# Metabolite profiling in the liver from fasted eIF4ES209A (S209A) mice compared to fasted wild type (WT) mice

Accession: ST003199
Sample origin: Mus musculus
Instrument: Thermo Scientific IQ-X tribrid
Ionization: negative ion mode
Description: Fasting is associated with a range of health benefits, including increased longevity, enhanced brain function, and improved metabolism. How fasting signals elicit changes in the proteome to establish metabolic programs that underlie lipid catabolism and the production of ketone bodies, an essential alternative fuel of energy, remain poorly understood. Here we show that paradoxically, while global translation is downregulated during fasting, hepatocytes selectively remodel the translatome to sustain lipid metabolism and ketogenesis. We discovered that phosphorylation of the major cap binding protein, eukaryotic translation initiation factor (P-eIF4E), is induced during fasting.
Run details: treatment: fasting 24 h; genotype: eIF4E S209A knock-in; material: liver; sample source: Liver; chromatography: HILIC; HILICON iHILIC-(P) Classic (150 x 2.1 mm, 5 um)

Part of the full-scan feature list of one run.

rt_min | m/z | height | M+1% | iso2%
12.00 | 145.098 | 3.1e6 | 7 | -
12.24 | 91.022 | 4.5e5 | - | -
12.26 | 101.024 | 3.3e5 | - | -
12.37 | 91.022 | 4.6e5 | 3 | -
12.37 | 116.928 | 3.3e5 | - | -
12.45 | 101.024 | 3.3e5 | - | -
12.48 | 89.025 | 4.9e5 | - | -
12.53 | 101.024 | 3.1e5 | - | -
12.56 | 91.022 | 4.6e5 | - | -
12.56 | 116.928 | 4.0e5 | - | -
12.64 | 116.928 | 4.5e5 | - | -
12.72 | 238.891 | 3.9e6 | 0 | 2
12.74 | 118.942 | 4.5e5 | 2 | -
12.82 | 101.024 | 3.0e5 | - | -
13.01 | 116.928 | 5.2e5 | - | -
13.06 | 91.022 | 4.7e5 | - | -
13.06 | 101.024 | 3.0e5 | - | -
13.09 | 89.025 | 4.6e5 | - | -
13.12 | 116.929 | 5.3e5 | - | -
13.17 | 96.970 | 2.5e5 | - | -
13.28 | 89.024 | 4.7e5 | - | -
13.30 | 101.024 | 2.8e5 | - | -
13.43 | 116.929 | 3.6e5 | - | -
13.43 | 101.024 | 2.8e5 | - | -
13.49 | 116.960 | 5.1e5 | - | -
13.51 | 224.166 | 3.8e5 | 12 | -
13.54 | 160.949 | 9.4e5 | - | -
13.57 | 72.970 | 5.9e5 | - | -
13.62 | 336.818 | 2.5e5 | 4 | 29
13.65 | 236.861 | 2.0e6 | 2 | 21
13.65 | 198.905 | 1.4e6 | 2 | 14
13.65 | 100.986 | 9.5e5 | - | -
13.65 | 358.799 | 6.2e5 | 3 | 29
13.65 | 292.828 | 4.7e5 | 2 | 28
13.65 | 414.766 | 2.8e5 | 3 | 36
13.67 | 116.960 | 4.4e6 | 1 | 8
13.67 | 160.949 | 1.9e6 | 2 | 7
13.67 | 276.854 | 1.3e6 | 2 | 20
13.67 | 154.915 | 1.0e6 | 1 | 14
13.67 | 480.738 | 3.0e5 | 6 | 35
13.70 | 220.887 | 3.1e6 | 2 | 14
13.70 | 138.941 | 1.7e6 | - | -
13.70 | 260.880 | 1.3e6 | 2 | 14
13.70 | 342.825 | 7.7e5 | 4 | 20
13.70 | 398.792 | 4.0e5 | 3 | 30
13.70 | 464.764 | 3.0e5 | 7 | 26
13.72 | 204.913 | 1.6e6 | 2 | 7
13.72 | 182.931 | 1.3e6 | 2 | 7
13.72 | 244.906 | 5.9e5 | 3 | 7
13.72 | 326.852 | 5.3e5 | 4 | 13
13.72 | 382.818 | 3.7e5 | 4 | 22
13.72 | 178.934 | 3.5e5 | - | -
13.75 | 144.975 | 2.6e5 | 2 | -
13.77 | 122.968 | 4.9e5 | - | -
13.77 | 166.957 | 2.7e5 | - | -
13.85 | 100.986 | 1.1e6 | 1 | -
13.88 | 72.970 | 4.7e5 | - | -
13.91 | 89.024 | 2.8e5 | - | -
14.01 | 224.165 | 4.2e5 | 14 | 1
14.01 | 89.024 | 3.4e5 | - | -
14.04 | 101.024 | 2.6e5 | - | -
14.20 | 101.024 | 2.7e5 | 5 | -
14.27 | 91.022 | 4.9e5 | - | -
14.35 | 101.024 | 2.6e5 | - | -
14.38 | 89.024 | 3.7e5 | - | -
14.46 | 116.929 | 3.5e5 | - | -
14.51 | 91.022 | 5.0e5 | - | -
14.53 | 116.928 | 4.0e5 | - | -
14.64 | 91.022 | 5.1e5 | - | -
14.64 | 101.024 | 2.6e5 | - | -
14.87 | 116.929 | 4.0e5 | - | -
14.95 | 89.024 | 3.9e5 | - | -
15.24 | 116.928 | 5.0e5 | - | -
15.40 | 116.929 | 4.8e5 | - | -
15.42 | 91.022 | 5.4e5 | - | -
15.58 | 91.022 | 5.5e5 | - | -
15.97 | 91.022 | 5.3e5 | - | -
16.26 | 116.928 | 5.4e5 | - | -
16.28 | 91.022 | 5.6e5 | - | -
16.36 | 89.024 | 3.6e5 | - | -
16.39 | 91.022 | 5.9e5 | - | -
16.76 | 116.928 | 5.5e5 | - | -
17.30 | 91.022 | 6.0e5 | - | -
17.36 | 116.929 | 5.2e5 | - | -
17.46 | 89.024 | 3.5e5 | - | -
17.77 | 91.022 | 5.8e5 | - | -
17.77 | 89.024 | 3.5e5 | - | -
17.83 | 91.022 | 6.2e5 | - | -
17.96 | 93.001 | 2.6e5 | - | -
17.98 | 91.022 | 6.2e5 | - | -
